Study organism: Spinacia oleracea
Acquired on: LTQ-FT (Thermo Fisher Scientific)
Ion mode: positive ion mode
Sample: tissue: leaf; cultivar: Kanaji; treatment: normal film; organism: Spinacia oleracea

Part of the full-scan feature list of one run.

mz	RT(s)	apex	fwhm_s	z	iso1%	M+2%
460.711	2922	7.2e3	18	-	-	-
551.854	2922	7.2e3	91	-	-	-
1382.078	2922	7.0e3	23	-	-	-
1104.617	2924	1.1e4	47	-	-	-
394.882	2924	8.3e3	16	-	-	-
425.257	2924	7.8e3	29	-	-	-
502.575	2924	7.3e3	12	-	-	-
350.118	2926	1.5e4	60	-	-	-
552.860	2926	7.6e3	10	-	-	-
309.998	2929	1.9e4	21	-	-	-
1105.622	2933	1.1e4	41	-	-	-
614.244	2933	1.1e4	20	-	-	-
552.821	2933	8.4e3	12	-	-	-
394.877	2933	7.0e3	10	-	-	-
691.023	2935	1.1e4	10	-	-	-
789.743	2935	8.5e3	25	-	-	-
541.282	2937	1.3e4	38	-	-	-
691.042	2939	1.1e4	18	-	-	-
614.253	2939	1.1e4	45	-	-	-
789.750	2939	8.0e3	14	-	-	-
779.569	2941	6.9e3	52	-	-	-
614.264	2943	1.0e4	14	-	-	-
552.840	2943	9.0e3	14	-	-	-
617.515	2943	8.0e3	58	-	-	-
425.263	2943	6.8e3	14	-	-	-
502.583	2943	6.8e3	14	-	-	-
796.596	2945	1.6e4	56	-	-	-
309.998	2947	1.8e4	10	-	-	-
308.001	2949	2.0e4	16	-	-	-
856.526	2951	2.5e4	125	-	-	-
350.118	2953	1.5e4	50	-	-	-
797.599	2953	1.0e4	54	1	27	-
789.731	2953	8.5e3	16	-	-	-
236.184	2955	1.8e4	32	-	-	-
614.234	2955	1.2e4	14	-	-	-
394.871	2955	7.3e3	16	-	-	-
309.998	2957	1.9e4	18	-	-	-
839.500	2959	2.0e4	117	-	-	-
690.999	2961	1.2e4	12	-	-	-
789.710	2961	9.9e3	10	-	-	-
1066.240	2963	1.1e4	12	3	187	-
614.222	2963	1.0e4	12	-	-	-
552.802	2963	8.2e3	12	-	-	-
308.001	2965	2.1e4	14	-	-	-
490.426	2965	1.3e4	59	-	-	-
541.282	2967	9.5e3	10	-	-	-
425.244	2972	6.9e3	16	-	-	-
502.560	2972	6.8e3	16	-	-	-
614.236	2973	1.1e4	14	-	-	-
552.814	2973	9.4e3	14	-	-	-
789.724	2973	7.8e3	8	-	-	-
1105.596	2973	7.7e3	14	-	-	-
394.869	2973	7.6e3	8	-	-	-
599.411	2975	1.9e4	33	1	42	-
633.417	2975	1.5e4	27	1	52	-
857.530	2975	1.4e4	114	-	-	-
691.006	2975	1.3e4	18	-	-	-
309.998	2977	2.1e4	22	1	15	-
614.227	2977	1.2e4	23	-	-	-
1083.690	2977	1.1e4	308	-	-	-
552.807	2977	1.0e4	23	-	-	-
617.421	2980	1.3e4	29	1	49	-
394.878	2982	8.3e3	14	-	-	-
502.569	2982	7.6e3	25	-	-	-
425.256	2984	7.6e3	25	-	-	-
236.184	2986	1.6e4	14	-	-	-
394.864	2988	8.6e3	21	-	-	-
308.001	2992	2.2e4	23	-	-	-
691.039	2992	1.2e4	22	-	-	-
552.834	2992	1.1e4	22	-	-	-
394.889	2992	9.6e3	14	-	-	-
460.697	2992	7.4e3	42	-	-	-
921.376	2992	7.3e3	36	-	-	-
615.500	2994	2.2e4	40	1	36	-
541.282	2996	1.0e4	46	-	-	-
1382.009	2996	7.1e3	27	-	-	-
460.693	2996	6.9e3	25	-	-	-
777.554	2998	1.4e4	40	-	-	-
552.844	2998	7.0e3	18	-	-	-
614.261	3000	1.2e4	14	-	-	-
1218.781	3000	1.2e4	164	1	83	-
789.754	3000	1.0e4	41	-	-	-
309.998	3002	2.2e4	14	-	-	-
691.028	3002	1.3e4	54	-	-	-
616.503	3002	9.4e3	16	-	-	-
394.881	3002	8.2e3	29	-	-	-
614.249	3004	1.3e4	41	-	-	-
799.536	3004	1.2e4	34	-	-	-
552.826	3004	1.1e4	43	-	-	-
1385.830	3004	1.1e4	40	1	93	47
815.509	3004	9.6e3	38	-	-	-
308.001	3006	2.4e4	18	-	-	-
583.416	3006	1.1e4	12	-	-	-
691.013	3008	1.3e4	12	-	-	-
552.817	3008	1.1e4	10	-	-	-
425.248	3008	8.9e3	12	-	-	-
502.562	3008	8.4e3	10	-	-	-
425.257	3014	9.1e3	50	-	-	-
702.216	3020	1.6e4	21	1	50	33
698.558	3020	8.2e3	26	-	-	-
607.267	3020	7.8e3	63	1	24	-
236.184	3022	2.1e4	23	-	-	-
552.814	3022	1.4e4	11	-	-	-
614.237	3022	1.4e4	25	-	-	-
789.726	3022	1.1e4	29	-	-	-
469.355	3022	9.4e3	22	1	30	-
425.245	3022	9.1e3	9	-	-	-
1381.983	3022	9.1e3	28	-	-	-
502.561	3022	9.0e3	11	-	-	-
460.681	3022	8.8e3	27	-	-	-
1084.693	3022	8.1e3	93	-	-	-
1121.648	3022	7.5e3	32	-	-	-
1201.773	3022	7.5e3	130	-	-	-
311.995	3024	1.2e4	35	-	-	-
618.430	3024	9.6e3	13	-	-	-
1105.612	3024	9.2e3	13	-	-	-
625.277	3024	8.4e3	68	1	47	-
1253.535	3025	1.3e4	47	1	73	45
541.283	3025	9.5e3	17	-	-	-
394.879	3025	9.3e3	21	-	-	-
502.572	3025	8.0e3	17	-	-	-
921.360	3025	7.9e3	52	-	-	-
189.017	3025	7.1e3	22	-	-	-
368.554	3025	7.0e3	23	-	-	-
188.019	3025	6.9e3	9	-	-	-
619.438	3027	2.0e4	13	1	49	-
614.264	3027	1.0e4	7	-	-	-
425.261	3027	7.4e3	15	-	-	-
350.118	3029	1.6e4	35	-	-	-
1105.596	3033	7.8e3	14	-	-	-
614.214	3035	1.2e4	20	-	-	-
502.540	3035	7.4e3	16	-	-	-
381.036	3035	6.8e3	19	-	-	-
202.434	3038	1.3e4	9	-	-	-
614.206	3038	1.0e4	18	-	-	-
585.453	3040	1.5e4	41	1	50	-
614.227	3040	1.5e4	7	-	-	-
552.805	3040	1.4e4	14	-	-	-
690.988	3040	1.2e4	16	-	-	-
789.711	3040	1.1e4	18	-	-	-
394.865	3040	1.1e4	10	-	-	-
425.237	3040	9.4e3	16	-	-	-
921.320	3040	8.5e3	10	-	-	-
460.676	3040	7.6e3	20	-	-	-
1194.734	3040	7.1e3	30	-	-	-
552.794	3041	1.0e4	19	-	-	-
202.769	3041	9.7e3	7	-	-	-
460.667	3041	6.9e3	19	-	-	-
309.998	3043	2.4e4	17	1	14	33
613.484	3043	1.2e4	14	-	-	-
1103.146	3043	7.6e3	34	2	109	-
879.729	3045	1.4e4	31	1	51	-
304.152	3045	7.3e3	9	-	-	-
691.043	3047	1.7e4	10	-	-	-
394.887	3047	1.1e4	9	-	-	-
502.581	3047	1.0e4	11	-	-	-
655.278	3048	1.9e4	30	1	31	-
629.275	3048	1.2e4	10	-	-	-
1105.651	3048	1.2e4	10	-	-	-
645.249	3048	9.4e3	35	-	-	-
552.834	3050	1.8e4	12	-	-	-
639.283	3050	1.2e4	30	-	-	-
1102.643	3050	7.9e3	41	-	-	-
921.350	3052	1.2e4	38	-	-	-
202.432	3052	1.2e4	23	-	-	-
425.248	3052	9.8e3	43	-	-	-
1191.743	3052	7.6e3	16	1	95	109
394.867	3054	1.2e4	14	-	-	-
425.241	3054	1.1e4	11	-	-	-
908.764	3054	7.5e3	31	-	-	-
673.289	3054	6.9e3	31	-	-	-
614.224	3055	1.7e4	7	-	-	-
460.670	3055	1.1e4	11	-	-	-
394.862	3055	1.0e4	16	-	-	-
614.214	3055	8.1e3	9	-	-	-
303.655	3055	7.5e3	19	-	-	-
394.857	3055	7.0e3	12	-	-	-
368.539	3055	7.0e3	9	-	-	-
614.233	3057	1.8e4	12	-	-	-
691.006	3057	1.7e4	11	-	-	-
552.809	3057	1.5e4	9	-	-	-
1105.607	3057	1.2e4	14	-	-	-
460.677	3057	1.0e4	29	-	-	-
1200.769	3057	1.0e4	226	-	-	-
691.026	3059	2.2e4	26	-	-	-
789.737	3059	1.5e4	19	-	-	-
394.879	3059	1.5e4	19	-	-	-
425.253	3059	1.2e4	14	-	-	-
460.687	3059	1.2e4	18	-	-	-
607.262	3059	8.7e3	25	-	-	-
1219.773	3059	7.6e3	30	-	-	-
614.246	3061	1.9e4	18	-	-	-
502.567	3061	1.3e4	21	-	-	-
608.263	3061	7.0e3	28	-	-	-
394.876	3062	1.3e4	19	-	-	-
1381.999	3062	1.1e4	14	-	-	-
1217.576	3062	1.0e4	40	1	38	-
552.822	3064	1.6e4	26	-	-	-
629.276	3066	1.4e4	23	1	49	-
789.753	3066	1.2e4	12	-	-	-
304.152	3066	7.7e3	17	-	-	-
311.995	3066	7.6e3	21	-	-	-
691.040	3068	1.7e4	14	-	-	-
552.835	3068	1.4e4	14	-	-	-
350.117	3068	1.3e4	16	-	-	-
921.379	3068	9.9e3	12	-	-	-
502.579	3068	9.3e3	22	-	-	-
460.699	3068	8.6e3	22	-	-	-
614.487	3068	8.3e3	22	1	45	-
552.815	3070	1.4e4	14	-	-	-
502.558	3070	1.1e4	18	-	-	-
394.871	3070	1.0e4	15	-	-	-
907.760	3070	8.6e3	45	-	-	-
309.998	3071	2.6e4	28	-	-	-
1222.765	3071	7.4e3	22	-	-	-
381.036	3071	7.1e3	15	-	-	-
613.485	3073	1.3e4	31	-	-	-
691.029	3075	1.5e4	22	-	-	-
1100.714	3076	7.1e3	104	-	-	-
614.223	3078	1.6e4	8	-	-	-
691.003	3078	1.6e4	10	-	-	-
552.802	3078	1.3e4	8	-	-	-
502.550	3078	1.1e4	7	-	-	-
601.427	3080	1.1e4	19	-	-	-
614.269	3081	7.9e3	12	-	-	-
618.430	3081	7.0e3	17	-	-	-
778.549	3083	1.0e4	26	-	-	-
394.888	3083	8.9e3	8	-	-	-
381.036	3083	7.2e3	16	-	-	-
619.438	3085	1.2e4	15	-	-	-
540.948	3086	2.1e4	87	-	-	-
617.421	3086	9.7e3	19	1	38	-
502.558	3086	9.7e3	12	-	-	-
792.565	3088	1.8e4	19	1	47	-
691.014	3088	1.5e4	24	-	-	-
614.238	3088	1.4e4	21	-	-	-
425.244	3088	9.0e3	12	-	-	-
394.872	3088	8.9e3	14	-	-	-
1105.602	3088	8.1e3	18	-	-	-
368.548	3088	7.3e3	34	-	-	-
552.814	3090	1.2e4	10	-	-	-
921.343	3090	9.0e3	10	-	-	-
502.563	3090	8.4e3	11	-	-	-
691.000	3092	7.9e3	5	-	-	-
350.118	3097	1.5e4	87	-	-	-
611.289	3097	1.3e4	106	1	28	-
609.267	3097	9.7e3	168	-	-	-
625.277	3097	9.3e3	85	-	-	-
614.255	3099	1.2e4	7	-	-	-
921.362	3099	8.4e3	42	-	-	-
394.866	3100	8.9e3	14	-	-	-
381.036	3100	7.9e3	16	-	-	-
552.821	3102	1.1e4	21	-	-	-
789.740	3102	1.1e4	11	-	-	-
541.282	3104	1.0e4	66	-	-	-
236.184	3106	2.6e4	61	-	-	-
691.060	3108	1.2e4	15	-	-	-
789.781	3108	1.0e4	7	-	-	-
821.408	3108	8.9e3	39	2	75	-
460.715	3108	6.9e3	5	-	-	-
811.921	3109	2.0e4	112	-	-	-
1253.536	3109	1.4e4	53	1	79	-
311.995	3109	1.2e4	39	-	-	-
789.763	3109	1.0e4	13	-	-	-
1105.668	3109	9.4e3	58	-	-	-
552.845	3111	1.1e4	19	-	-	-
425.268	3111	7.5e3	23	-	-	-
921.385	3111	7.2e3	17	-	-	-
691.040	3113	1.4e4	24	-	-	-
614.260	3113	1.3e4	13	-	-	-
552.835	3113	1.1e4	11	-	-	-
812.419	3113	8.5e3	56	-	-	-
502.578	3113	7.3e3	17	-	-	-
425.257	3113	7.2e3	17	-	-	-
789.751	3115	1.1e4	41	-	-	-
810.387	3115	8.7e3	146	-	-	-
1141.662	3117	2.0e4	205	-	-	-
612.210	3119	9.3e3	35	-	-	-
1105.673	3121	1.1e4	17	-	-	-
810.889	3121	8.4e3	150	-	-	-
607.267	3123	8.7e3	50	1	33	-
732.564	3123	8.2e3	21	1	42	-
1088.641	3125	1.2e4	19	1	61	25
614.264	3125	9.3e3	9	-	-	-
691.046	3127	1.1e4	11	-	-	-
394.893	3127	7.0e3	9	-	-	-
1142.661	3128	8.3e3	109	-	-	-
541.283	3132	7.2e3	37	-	-	-
615.500	3134	9.0e3	32	-	-	-
961.590	3136	1.1e4	25	1	46	22
425.243	3136	7.2e3	19	-	-	-
691.015	3138	1.2e4	10	-	-	-
789.726	3138	9.5e3	15	-	-	-
562.339	3138	7.8e3	178	-	-	-
1280.720	3138	6.8e3	19	-	-	-
956.634	3140	2.2e4	25	1	61	20
425.251	3140	8.6e3	19	-	-	-
726.362	3140	8.5e3	128	-	-	-
469.355	3140	7.7e3	115	-	-	-
460.689	3140	7.6e3	8	-	-	-
394.869	3142	7.7e3	23	-	-	-
1280.221	3143	8.2e3	25	1	56	-
691.005	3145	1.2e4	38	-	-	-
552.806	3145	9.6e3	37	-	-	-
614.228	3147	9.8e3	23	-	-	-
610.213	3151	8.3e3	121	-	-	-
601.427	3151	7.3e3	18	1	63	-
561.838	3153	1.4e4	176	-	-	-
554.177	3153	9.8e3	9	-	-	-
394.851	3153	7.2e3	13	-	-	-
309.998	3155	2.6e4	67	1	16	-
690.990	3155	1.2e4	7	-	-	-
614.211	3155	1.1e4	11	-	-	-
552.792	3155	8.9e3	11	-	-	-
425.228	3155	7.3e3	11	-	-	-
797.520	3157	1.8e4	16	1	49	14
614.218	3157	1.1e4	13	-	-	-
806.580	3157	1.1e4	14	1	53	-
789.707	3157	9.4e3	21	-	-	-
775.538	3157	9.4e3	18	1	56	-
552.798	3157	8.7e3	24	-	-	-
1381.943	3157	7.9e3	13	-	-	-
394.856	3157	7.8e3	11	-	-	-
690.981	3157	7.1e3	24	-	-	-
921.322	3157	7.0e3	24	-	-	-
1105.570	3157	6.9e3	22	-	-	-
1123.622	3159	1.9e4	248	1	79	30
1383.815	3159	1.2e4	19	1	78	25
813.494	3159	1.1e4	18	1	53	-
1197.685	3159	8.6e3	16	2	146	-
600.414	3159	7.2e3	42	-	-	-
236.184	3160	1.9e4	15	1	13	-
691.016	3160	1.4e4	14	-	-	-
614.239	3160	1.4e4	12	-	-	-
552.817	3160	1.1e4	7	-	-	-
789.728	3160	1.0e4	12	-	-	-
394.872	3160	1.0e4	17	-	-	-
757.527	3160	8.6e3	20	-	-	-
921.345	3160	7.9e3	21	-	-	-
502.561	3160	7.9e3	14	-	-	-
460.681	3160	7.6e3	10	-	-	-
841.467	3162	1.2e4	17	1	56	-
425.248	3162	8.3e3	19	-	-	-
1215.570	3164	1.6e4	25	1	85	34
897.631	3165	2.4e4	56	1	64	-
1269.743	3165	7.7e3	21	1	95	24
502.552	3165	7.0e3	23	-	-	-
691.034	3169	1.3e4	16	-	-	-
614.253	3169	1.2e4	15	-	-	-
789.746	3169	1.0e4	15	-	-	-
460.692	3169	7.9e3	14	-	-	-
502.574	3169	7.9e3	12	-	-	-
425.256	3170	8.7e3	19	-	-	-
311.995	3170	8.6e3	34	-	-	-
614.261	3170	7.6e3	21	-	-	-
1382.016	3170	7.5e3	22	-	-	-
350.118	3176	1.4e4	47	-	-	-
614.268	3176	9.3e3	13	-	-	-
552.838	3176	9.1e3	17	-	-	-
789.763	3176	8.7e3	13	-	-	-
750.525	3176	7.5e3	31	-	-	-
394.888	3176	7.4e3	13	-	-	-
425.264	3176	7.1e3	13	-	-	-
460.702	3176	6.9e3	17	-	-	-
502.581	3176	6.8e3	15	-	-	-
1038.489	3180	8.6e3	49	1	59	86
1357.800	3182	1.2e4	21	1	76	44
787.478	3182	9.7e3	20	-	-	-
691.047	3182	9.3e3	15	-	-	-
771.504	3184	1.8e4	19	1	39	-
587.469	3184	1.2e4	17	1	44	-
1184.675	3184	8.7e3	22	2	132	-
780.564	3184	8.4e3	21	1	53	-
749.522	3184	7.0e3	19	-	-	-
691.005	3185	1.3e4	22	-	-	-
614.229	3185	1.3e4	19	-	-	-
1105.586	3185	6.9e3	15	-	-	-
236.184	3187	2.1e4	13	-	-	-
614.218	3187	1.1e4	13	-	-	-
552.796	3187	1.0e4	17	-	-	-
199.807	3187	9.5e3	11	-	-	-
789.702	3187	8.3e3	15	-	-	-
552.807	3191	9.9e3	17	-	-	-
394.865	3191	7.9e3	15	-	-	-
425.239	3191	7.3e3	17	-	-	-
1225.701	3193	2.3e4	18	1	89	41
299.705	3193	1.2e4	13	2	23	-
1118.627	3193	1.0e4	15	2	108	-
1255.819	3193	9.2e3	13	1	90	37
851.596	3193	7.8e3	22	1	56	-
789.727	3195	1.1e4	24	-	-	-
1381.987	3195	7.5e3	26	-	-	-
691.014	3196	1.3e4	30	-	-	-
639.404	3196	1.3e4	18	1	45	-
614.237	3196	1.3e4	20	-	-	-
552.816	3196	1.0e4	26	-	-	-
921.344	3196	8.0e3	20	-	-	-
502.560	3196	7.7e3	20	-	-	-
425.245	3196	7.5e3	28	-	-	-
1105.604	3196	7.1e3	15	-	-	-
